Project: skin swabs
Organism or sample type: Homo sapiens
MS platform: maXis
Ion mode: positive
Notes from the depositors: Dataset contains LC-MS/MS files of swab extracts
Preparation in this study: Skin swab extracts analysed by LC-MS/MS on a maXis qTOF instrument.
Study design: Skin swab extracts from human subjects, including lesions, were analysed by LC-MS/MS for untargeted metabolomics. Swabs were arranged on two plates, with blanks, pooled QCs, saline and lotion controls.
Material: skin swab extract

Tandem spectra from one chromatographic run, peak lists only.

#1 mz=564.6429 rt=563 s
564.6421 -> I=100 / 228.1213 -> I=7 / 310.3113 -> I=7 / 282.2782 -> I=4 / 281.2937 -> I=4 / 309.3618 -> I=3 / 117.0910 -> I=3 / 330.8453 -> I=3 / 562.8020 -> I=3 / 264.2661 -> I=2 / 311.3144 -> I=2 / 177.0187 -> I=2 / 239.9250 -> I=2 / 483.3588 -> I=2 / 410.8529 -> I=2 / 359.9775 -> I=2 / 240.1492 -> I=2 / 327.3307 -> I=2 / 267.0868 -> I=2 / 298.2559 -> I=2 / 446.0067 -> I=2 / 309.3225 -> I=2 / 189.9586 -> I=2 / 237.2212 -> I=2 / 286.2806 -> I=2 / 562.5132 -> I=2 / 119.0834 -> I=2 / 226.0956 -> I=2 / 347.2230 -> I=2 / 461.9539 -> I=2 / 337.9851 -> I=2 / 459.0387 -> I=2 / 549.8541 -> I=2 / 409.9874 -> I=2 / 548.5472 -> I=2 / 299.3025 -> I=2

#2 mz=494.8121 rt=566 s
471.7956 -> I=100 / 274.8019 -> I=63 / 363.7939 -> I=40 / 489.8066 -> I=30 / 318.8066 -> I=30 / 95.0884 -> I=23 / 469.9865 -> I=22 / 408.7885 -> I=21 / 189.0876 -> I=21 / 240.2352 -> I=20 / 214.0171 -> I=20 / 453.7825 -> I=20 / 377.0027 -> I=20 / 454.9815 -> I=19 / 433.1490 -> I=18 / 217.8080 -> I=18 / 472.7921 -> I=18 / 171.1786 -> I=17 / 246.8034 -> I=16 / 280.9044 -> I=16 / 303.0307 -> I=15 / 334.0582 -> I=15 / 199.8018 -> I=14 / 383.9203 -> I=14 / 312.8108 -> I=14 / 469.8081 -> I=14 / 178.9919 -> I=14 / 371.1675 -> I=14 / 316.8180 -> I=13 / 359.9868 -> I=13 / 379.7840 -> I=13 / 468.9946 -> I=12 / 229.8009 -> I=12 / 265.0478 -> I=12 / 451.7943 -> I=12 / 262.1198 -> I=12

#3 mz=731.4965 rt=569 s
698.9850 -> I=100 / 731.4865 -> I=60 / 686.4469 -> I=52 / 715.9816 -> I=43 / 687.4496 -> I=41 / 729.5066 -> I=36 / 728.9992 -> I=35 / 699.4898 -> I=33 / 349.2625 -> I=31 / 699.5377 -> I=31 / 281.1108 -> I=29 / 496.2808 -> I=29 / 175.1309 -> I=28 / 395.2209 -> I=28 / 444.0014 -> I=27 / 313.1961 -> I=26 / 221.0956 -> I=26 / 694.2805 -> I=25 / 221.0467 -> I=25 / 688.4500 -> I=24 / 241.0431 -> I=23 / 378.8105 -> I=23 / 228.1435 -> I=23 / 162.1201 -> I=22 / 441.9241 -> I=21 / 577.5078 -> I=21 / 99.0150 -> I=20 / 424.3290 -> I=20 / 479.2178 -> I=20 / 326.0256 -> I=19 / 193.0164 -> I=19 / 98.0706 -> I=18 / 137.1072 -> I=18 / 663.4464 -> I=18 / 715.4453 -> I=18 / 729.6086 -> I=18

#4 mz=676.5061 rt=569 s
173.1532 -> I=100 / 175.1334 -> I=70 / 117.0909 -> I=66 / 115.1108 -> I=41 / 233.1731 -> I=38 / 291.2164 -> I=20 / 234.1764 -> I=16 / 407.2968 -> I=16 / 349.2633 -> I=14 / 116.1153 -> I=12 / 228.1216 -> I=12 / 174.1582 -> I=11 / 115.0785 -> I=11 / 581.4285 -> I=9 / 267.1785 -> I=9 / 231.1996 -> I=7 / 134.0905 -> I=7 / 213.1380 -> I=6 / 251.1797 -> I=6 / 173.1791 -> I=6 / 184.1338 -> I=6 / 352.8112 -> I=6 / 405.2499 -> I=6 / 102.0986 -> I=5 / 101.0947 -> I=5 / 173.1177 -> I=5 / 290.2336 -> I=5 / 156.1582 -> I=5 / 601.4259 -> I=4 / 199.1683 -> I=4 / 219.1330 -> I=4 / 574.9698 -> I=4 / 293.2373 -> I=4 / 387.2365 -> I=4 / 307.1170 -> I=4 / 157.1193 -> I=4

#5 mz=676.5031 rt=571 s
173.1531 -> I=100 / 175.1344 -> I=81 / 117.0903 -> I=73 / 233.1745 -> I=73 / 115.1136 -> I=43 / 231.1951 -> I=31 / 291.2177 -> I=29 / 465.3464 -> I=14 / 349.2582 -> I=11 / 174.1555 -> I=11 / 175.1745 -> I=7 / 158.1160 -> I=6 / 99.0813 -> I=6 / 115.0793 -> I=6 / 326.0887 -> I=6 / 466.3496 -> I=6 / 101.0957 -> I=6 / 159.1362 -> I=6 / 639.4909 -> I=6 / 97.0615 -> I=5 / 663.4518 -> I=5 / 582.4542 -> I=5 / 673.1223 -> I=5 / 232.1989 -> I=5 / 282.2865 -> I=5 / 350.2630 -> I=5 / 480.8827 -> I=5 / 540.8590 -> I=5 / 176.1354 -> I=4 / 366.2982 -> I=4 / 674.5932 -> I=4 / 234.0145 -> I=4 / 537.4048 -> I=4 / 319.1108 -> I=4 / 674.4647 -> I=4 / 173.1153 -> I=4

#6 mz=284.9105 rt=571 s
228.1236 -> I=100 / 261.8969 -> I=63 / 251.9094 -> I=31 / 243.8848 -> I=28 / 230.8784 -> I=27 / 262.9018 -> I=25 / 170.1553 -> I=24 / 216.8860 -> I=19 / 215.8829 -> I=19 / 232.8721 -> I=18 / 152.1046 -> I=16 / 231.8789 -> I=16 / 202.8566 -> I=15 / 234.9026 -> I=14 / 126.9682 -> I=14 / 167.1861 -> I=14 / 233.9026 -> I=14 / 254.9869 -> I=11 / 256.9212 -> I=11 / 241.8977 -> I=11 / 257.9175 -> I=11 / 176.8584 -> I=10 / 199.8720 -> I=6 / 243.8621 -> I=6 / 240.2378 -> I=3

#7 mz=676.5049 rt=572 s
173.1537 -> I=100 / 175.1328 -> I=70 / 117.0905 -> I=66 / 115.1100 -> I=46 / 233.1721 -> I=35 / 291.2123 -> I=28 / 115.0748 -> I=21 / 231.1943 -> I=20 / 99.0803 -> I=12 / 158.1162 -> I=12 / 101.0961 -> I=11 / 349.2595 -> I=11 / 116.1106 -> I=10 / 159.1375 -> I=10 / 174.1581 -> I=10 / 599.4337 -> I=9 / 231.1655 -> I=9 / 177.1505 -> I=8 / 581.4273 -> I=8 / 281.2519 -> I=7 / 115.1419 -> I=7 / 176.1376 -> I=7 / 255.1498 -> I=6 / 206.0942 -> I=6 / 347.2684 -> I=6 / 425.3138 -> I=6 / 219.2098 -> I=6 / 203.1680 -> I=6 / 591.2149 -> I=6 / 280.0630 -> I=6 / 429.2845 -> I=6 / 445.2782 -> I=6 / 674.5479 -> I=6 / 156.1209 -> I=6 / 313.1898 -> I=5 / 307.2627 -> I=5

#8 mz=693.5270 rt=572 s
173.1521 -> I=100 / 115.1132 -> I=56 / 231.1954 -> I=35 / 233.1756 -> I=34 / 693.5250 -> I=31 / 214.1494 -> I=26 / 116.1163 -> I=25 / 174.1583 -> I=25 / 175.1320 -> I=24 / 301.2174 -> I=24 / 347.2843 -> I=21 / 290.2347 -> I=21 / 621.4169 -> I=20 / 690.5018 -> I=20 / 662.4482 -> I=19 / 289.2321 -> I=19 / 117.0900 -> I=17 / 601.4269 -> I=16 / 617.4409 -> I=16 / 274.2019 -> I=15 / 661.4346 -> I=15 / 185.1323 -> I=15 / 619.4222 -> I=15 / 685.0234 -> I=15 / 173.1071 -> I=14 / 691.4975 -> I=14 / 107.0876 -> I=14 / 543.3846 -> I=14 / 336.7690 -> I=13 / 487.3155 -> I=13 / 679.4836 -> I=13 / 690.7811 -> I=12 / 480.8649 -> I=12

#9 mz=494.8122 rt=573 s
318.7946 -> I=100 / 471.7989 -> I=50 / 475.4051 -> I=48 / 453.7846 -> I=44 / 172.8659 -> I=42 / 494.8080 -> I=41 / 271.8009 -> I=38 / 136.1255 -> I=32 / 123.1149 -> I=31 / 98.9850 -> I=30 / 465.8550 -> I=27 / 227.1050 -> I=26 / 487.8182 -> I=26 / 365.7919 -> I=25 / 381.8052 -> I=25 / 472.7873 -> I=24 / 449.8164 -> I=24 / 314.9545 -> I=23 / 469.7894 -> I=23 / 255.1487 -> I=22 / 363.7915 -> I=21 / 240.1155 -> I=20 / 205.1096 -> I=19 / 228.1210 -> I=19 / 215.8075 -> I=18 / 471.8303 -> I=18 / 199.9637 -> I=17 / 274.7992 -> I=17 / 244.7889 -> I=16 / 490.8160 -> I=16 / 273.7862 -> I=16 / 385.0140 -> I=16 / 272.8060 -> I=15 / 320.7956 -> I=14 / 389.7709 -> I=13 / 489.7978 -> I=13

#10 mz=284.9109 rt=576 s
243.8829 -> I=100 / 284.9098 -> I=38 / 261.8928 -> I=34 / 220.8667 -> I=34 / 228.1189 -> I=32 / 230.8666 -> I=28 / 176.0788 -> I=16 / 215.8828 -> I=15 / 262.9701 -> I=15 / 279.9046 -> I=14 / 228.9032 -> I=13 / 229.1253 -> I=12 / 127.0739 -> I=11 / 243.9848 -> I=11 / 202.8663 -> I=8 / 239.8878 -> I=8 / 225.8645 -> I=7 / 242.1777 -> I=7 / 267.0388 -> I=6 / 215.1437 -> I=5 / 232.8564 -> I=5

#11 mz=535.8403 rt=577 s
489.8136 -> I=100 / 282.2773 -> I=73 / 274.7999 -> I=70 / 471.7981 -> I=63 / 318.7895 -> I=63 / 283.2836 -> I=39 / 490.8067 -> I=30 / 408.7851 -> I=29 / 363.7821 -> I=28 / 453.7917 -> I=26 / 494.8123 -> I=26 / 229.8104 -> I=24 / 316.7928 -> I=22 / 512.8168 -> I=21 / 312.3021 -> I=19 / 438.8189 -> I=18 / 381.7838 -> I=17 / 244.7874 -> I=17 / 319.8009 -> I=17 / 202.8287 -> I=16 / 413.4241 -> I=16 / 172.8651 -> I=16 / 317.8053 -> I=15 / 426.8008 -> I=14 / 470.8239 -> I=14 / 380.7820 -> I=14 / 275.8021 -> I=14 / 328.0425 -> I=14 / 359.8221 -> I=14 / 488.8345 -> I=14 / 533.4479 -> I=13 / 289.8007 -> I=13 / 290.7968 -> I=13 / 472.8091 -> I=13 / 364.8012 -> I=12 / 410.7970 -> I=12

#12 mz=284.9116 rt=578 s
243.8843 -> I=100 / 228.1214 -> I=57 / 261.8926 -> I=52 / 256.9128 -> I=45 / 233.8938 -> I=41 / 235.8944 -> I=39 / 284.9104 -> I=28 / 261.9272 -> I=27 / 202.8721 -> I=22 / 215.9002 -> I=22 / 244.8858 -> I=20 / 192.8716 -> I=18 / 231.8652 -> I=18 / 250.1946 -> I=17 / 279.9029 -> I=16 / 263.8952 -> I=15 / 203.8714 -> I=15 / 216.8910 -> I=15 / 262.8893 -> I=15 / 252.9035 -> I=13 / 236.7354 -> I=12 / 126.9615 -> I=12 / 200.1200 -> I=12 / 230.8638 -> I=11 / 243.9785 -> I=9 / 217.9127 -> I=9 / 231.8185 -> I=9 / 283.2847 -> I=8

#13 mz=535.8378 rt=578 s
489.8063 -> I=100 / 282.2789 -> I=86 / 471.7958 -> I=49 / 453.7857 -> I=43 / 363.7913 -> I=39 / 408.7888 -> I=33 / 274.8082 -> I=27 / 273.7941 -> I=26 / 379.7839 -> I=23 / 299.3068 -> I=22 / 291.7997 -> I=21 / 487.8091 -> I=20 / 469.7950 -> I=20 / 513.8264 -> I=20 / 512.8280 -> I=18 / 533.1979 -> I=17 / 454.7794 -> I=16 / 530.8340 -> I=16 / 381.7915 -> I=15 / 281.3043 -> I=15 / 201.8448 -> I=15 / 272.8063 -> I=14 / 228.1238 -> I=14 / 397.7826 -> I=13 / 299.3368 -> I=13 / 231.7860 -> I=13 / 319.8319 -> I=13 / 426.8085 -> I=13 / 318.7873 -> I=12 / 492.2425 -> I=12 / 219.8109 -> I=12 / 438.8206 -> I=12 / 382.8058 -> I=12 / 424.8001 -> I=11 / 490.8314 -> I=11 / 433.0073 -> I=11

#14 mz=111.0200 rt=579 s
99.5112 -> I=100 / 100.0118 -> I=34 / 100.9589 -> I=31 / 108.5167 -> I=29 / 90.5115 -> I=29 / 98.0081 -> I=21 / 100.5122 -> I=5

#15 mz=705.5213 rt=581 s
117.0926 -> I=100 / 173.1544 -> I=75 / 115.1111 -> I=68 / 175.1308 -> I=61 / 101.0962 -> I=42 / 291.2192 -> I=39 / 233.1739 -> I=39 / 231.2027 -> I=33 / 234.1858 -> I=23 / 267.0211 -> I=16 / 292.2177 -> I=15 / 298.0409 -> I=14 / 599.4623 -> I=14 / 360.0913 -> I=14 / 465.3443 -> I=13 / 235.1915 -> I=13 / 579.9943 -> I=12 / 116.1142 -> I=12 / 173.2139 -> I=12 / 378.2820 -> I=11 / 349.2621 -> I=11 / 223.9295 -> I=11 / 225.0398 -> I=11 / 231.1781 -> I=11 / 371.0866 -> I=11 / 408.9850 -> I=10 / 207.0260 -> I=10 / 407.2990 -> I=10 / 362.8036 -> I=10 / 514.4451 -> I=10 / 671.3825 -> I=9 / 232.1969 -> I=9 / 157.1253 -> I=9 / 271.1860 -> I=9 / 283.2430 -> I=9 / 279.1750 -> I=9

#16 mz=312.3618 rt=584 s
312.3593 -> I=100 / 189.1140 -> I=13 / 269.1453 -> I=12 / 266.1398 -> I=11 / 288.0168 -> I=10 / 297.2435 -> I=10 / 272.9491 -> I=10 / 310.3178 -> I=9 / 228.9702 -> I=8 / 291.8406 -> I=8 / 228.1246 -> I=8 / 310.1382 -> I=7 / 288.0638 -> I=7 / 239.9099 -> I=2

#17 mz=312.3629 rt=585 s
312.3592 -> I=100 / 156.9887 -> I=10 / 192.1881 -> I=9 / 116.9713 -> I=9 / 115.9626 -> I=8 / 308.8669 -> I=8 / 268.3018 -> I=8 / 228.1173 -> I=7 / 293.2039 -> I=7 / 273.0573 -> I=7 / 243.0666 -> I=6 / 226.0562 -> I=5 / 306.0924 -> I=5

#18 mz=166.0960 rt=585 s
166.0959 -> I=100 / 124.0982 -> I=16

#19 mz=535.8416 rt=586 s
489.8054 -> I=100 / 363.7895 -> I=76 / 471.7989 -> I=52 / 318.7937 -> I=45 / 274.7990 -> I=35 / 453.7819 -> I=34 / 494.8082 -> I=33 / 472.7919 -> I=29 / 228.1262 -> I=28 / 282.2800 -> I=23 / 426.8052 -> I=23 / 319.8060 -> I=23 / 299.3020 -> I=23 / 512.8309 -> I=22 / 361.8133 -> I=22 / 364.7899 -> I=20 / 514.8215 -> I=20 / 408.7960 -> I=20 / 172.8878 -> I=18 / 490.8151 -> I=18 / 248.7846 -> I=17 / 379.7766 -> I=16 / 496.9841 -> I=16 / 469.7964 -> I=16 / 535.8433 -> I=15 / 408.7707 -> I=14 / 406.7933 -> I=14 / 287.8195 -> I=14 / 289.7870 -> I=14 / 380.8168 -> I=14 / 395.2511 -> I=14 / 348.0960 -> I=14 / 359.8006 -> I=14 / 431.9593 -> I=14 / 381.8028 -> I=13 / 311.1168 -> I=13

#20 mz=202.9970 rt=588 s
161.9687 -> I=100 / 202.9991 -> I=45 / 143.9710 -> I=33 / 179.9809 -> I=31 / 188.9673 -> I=31 / 178.9913 -> I=28 / 175.0026 -> I=26 / 181.9823 -> I=22 / 162.9522 -> I=19 / 135.9804 -> I=18 / 180.0075 -> I=17 / 180.9498 -> I=17 / 197.9934 -> I=14 / 196.9609 -> I=4

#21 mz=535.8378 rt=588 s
471.7893 -> I=100 / 318.7888 -> I=69 / 489.8018 -> I=62 / 299.3050 -> I=44 / 363.7903 -> I=43 / 274.8046 -> I=39 / 426.7962 -> I=33 / 490.8176 -> I=32 / 282.2756 -> I=30 / 381.7931 -> I=26 / 454.7957 -> I=25 / 316.7989 -> I=25 / 453.7574 -> I=23 / 408.7947 -> I=22 / 246.8044 -> I=22 / 289.7859 -> I=21 / 379.7921 -> I=19 / 487.8121 -> I=19 / 319.8061 -> I=18 / 409.7908 -> I=17 / 494.8152 -> I=17 / 319.7796 -> I=16 / 451.8075 -> I=16 / 299.0071 -> I=15 / 424.8080 -> I=15 / 519.5212 -> I=15 / 268.2585 -> I=14 / 364.7879 -> I=14 / 245.7987 -> I=14 / 383.8035 -> I=14 / 469.8092 -> I=14 / 289.8083 -> I=13 / 458.0707 -> I=13 / 160.0691 -> I=13 / 505.8183 -> I=12 / 336.8042 -> I=12

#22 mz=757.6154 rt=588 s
757.6177 -> I=100 / 755.5947 -> I=6 / 727.4965 -> I=6 / 307.2523 -> I=5 / 426.7424 -> I=5 / 399.3204 -> I=4 / 228.1261 -> I=4 / 729.0196 -> I=4 / 754.7400 -> I=4 / 756.0292 -> I=4 / 605.4085 -> I=4 / 193.1318 -> I=4 / 273.1653 -> I=3 / 723.4866 -> I=3 / 754.5870 -> I=3 / 728.0157 -> I=3 / 397.9034 -> I=3 / 312.3235 -> I=3 / 613.5457 -> I=3 / 736.5306 -> I=3 / 311.2214 -> I=3 / 643.1725 -> I=3 / 737.6223 -> I=3 / 186.1358 -> I=3 / 391.1915 -> I=3 / 755.5594 -> I=3 / 492.1828 -> I=3 / 499.1667 -> I=3 / 565.9933 -> I=3 / 728.4929 -> I=3 / 271.1593 -> I=2 / 285.2738 -> I=2 / 492.8478 -> I=2 / 305.1090 -> I=2 / 735.4894 -> I=2 / 281.1932 -> I=2

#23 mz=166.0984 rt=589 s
166.1000 -> I=100 / 148.0878 -> I=31 / 124.0877 -> I=16

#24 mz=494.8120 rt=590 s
489.8075 -> I=100 / 273.7966 -> I=37 / 453.7919 -> I=27 / 471.7867 -> I=25 / 363.7918 -> I=24 / 469.7961 -> I=22 / 311.2111 -> I=20 / 228.1219 -> I=19 / 379.8076 -> I=16 / 316.7910 -> I=15 / 318.7883 -> I=15 / 317.8141 -> I=15 / 307.8023 -> I=15 / 465.7839 -> I=14 / 336.8149 -> I=14 / 369.0435 -> I=14 / 274.8035 -> I=14 / 288.0679 -> I=12 / 346.1052 -> I=11 / 201.8620 -> I=11 / 216.9671 -> I=11 / 379.7716 -> I=11 / 270.3231 -> I=11 / 340.7160 -> I=11 / 426.7830 -> I=11 / 258.2358 -> I=10 / 166.0983 -> I=10 / 395.8067 -> I=10 / 438.8172 -> I=10 / 245.8112 -> I=10 / 257.1117 -> I=10 / 319.7959 -> I=10 / 347.8199 -> I=9 / 280.8166 -> I=9 / 474.3152 -> I=9 / 291.8124 -> I=9

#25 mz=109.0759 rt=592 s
109.0750 -> I=100 / 109.1768 -> I=2

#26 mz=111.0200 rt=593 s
84.0800 -> I=100 / 91.0452 -> I=15

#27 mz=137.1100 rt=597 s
137.1071 -> I=100 / 110.0808 -> I=10 / 78.0285 -> I=10 / 109.0752 -> I=9 / 96.0813 -> I=7

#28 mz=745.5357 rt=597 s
226.9547 -> I=100 / 173.1499 -> I=48 / 706.4727 -> I=40 / 719.0098 -> I=40 / 272.7039 -> I=36 / 742.5119 -> I=35 / 101.0972 -> I=34 / 216.9260 -> I=33 / 743.0010 -> I=32 / 385.8806 -> I=31 / 525.8123 -> I=29 / 271.9020 -> I=27 / 626.3790 -> I=27 / 584.7625 -> I=26 / 492.8310 -> I=25 / 549.3835 -> I=25 / 540.8806 -> I=25 / 141.0716 -> I=24 / 407.8186 -> I=23 / 227.9571 -> I=22 / 726.8141 -> I=22 / 234.1801 -> I=21 / 692.8326 -> I=21 / 412.8402 -> I=20 / 488.8809 -> I=20 / 345.2279 -> I=20 / 186.9976 -> I=19 / 492.7529 -> I=19 / 538.7932 -> I=18 / 356.8701 -> I=18 / 454.8783 -> I=17 / 716.3908 -> I=17 / 218.9141 -> I=17 / 405.0290 -> I=17 / 481.1142 -> I=17 / 589.4214 -> I=17

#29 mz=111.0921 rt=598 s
111.0926 -> I=100 / 100.0131 -> I=58 / 91.0061 -> I=22 / 90.0099 -> I=17 / 88.0036 -> I=16 / 98.9581 -> I=15 / 78.9979 -> I=11 / 82.9930 -> I=10 / 96.9962 -> I=8 / 87.0038 -> I=8 / 99.0150 -> I=7 / 83.9548 -> I=6 / 82.9340 -> I=6 / 102.9525 -> I=6 / 98.9974 -> I=5

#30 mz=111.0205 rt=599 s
111.0203 -> I=100 / 100.0131 -> I=28 / 99.0131 -> I=22 / 97.0102 -> I=17 / 91.0084 -> I=10 / 88.0041 -> I=8 / 87.0030 -> I=7 / 92.0057 -> I=6 / 109.0179 -> I=5 / 89.0008 -> I=5 / 101.0103 -> I=4 / 98.9585 -> I=4 / 96.0086 -> I=3 / 79.9974 -> I=3 / 78.9977 -> I=3 / 90.0055 -> I=2 / 100.9557 -> I=2 / 84.9383 -> I=2 / 98.0073 -> I=2 / 107.0124 -> I=2

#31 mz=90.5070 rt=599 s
88.0048 -> I=100 / 87.0033 -> I=55 / 89.0002 -> I=41 / 78.9992 -> I=27 / 77.9965 -> I=13 / 79.9957 -> I=10 / 83.9975 -> I=9 / 84.9452 -> I=8 / 79.0187 -> I=7

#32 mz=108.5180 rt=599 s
98.0149 -> I=100 / 77.9969 -> I=31 / 87.0039 -> I=24 / 90.9474 -> I=19 / 89.0080 -> I=13 / 99.9446 -> I=13 / 96.0109 -> I=11 / 77.0005 -> I=10

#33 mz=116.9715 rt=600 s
116.9719 -> I=100 / 92.9495 -> I=66 / 111.9411 -> I=65 / 113.9636 -> I=50

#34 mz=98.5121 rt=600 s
87.0037 -> I=100 / 96.0111 -> I=74 / 83.9986 -> I=35 / 82.9953 -> I=33 / 90.0104 -> I=27 / 88.0042 -> I=26 / 78.9968 -> I=24 / 97.0085 -> I=24 / 81.9384 -> I=23 / 95.9573 -> I=20 / 77.9992 -> I=16 / 88.0191 -> I=12

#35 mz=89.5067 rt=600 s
87.0040 -> I=100 / 77.9992 -> I=25 / 88.0061 -> I=13 / 82.9987 -> I=12 / 78.9256 -> I=4 / 79.0000 -> I=4

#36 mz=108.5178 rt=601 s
87.0036 -> I=100 / 98.0141 -> I=65 / 96.0088 -> I=20 / 99.9463 -> I=19 / 86.0056 -> I=18 / 89.0102 -> I=18 / 97.0076 -> I=16 / 77.9977 -> I=16 / 100.9398 -> I=13 / 81.9378 -> I=12 / 90.9292 -> I=5
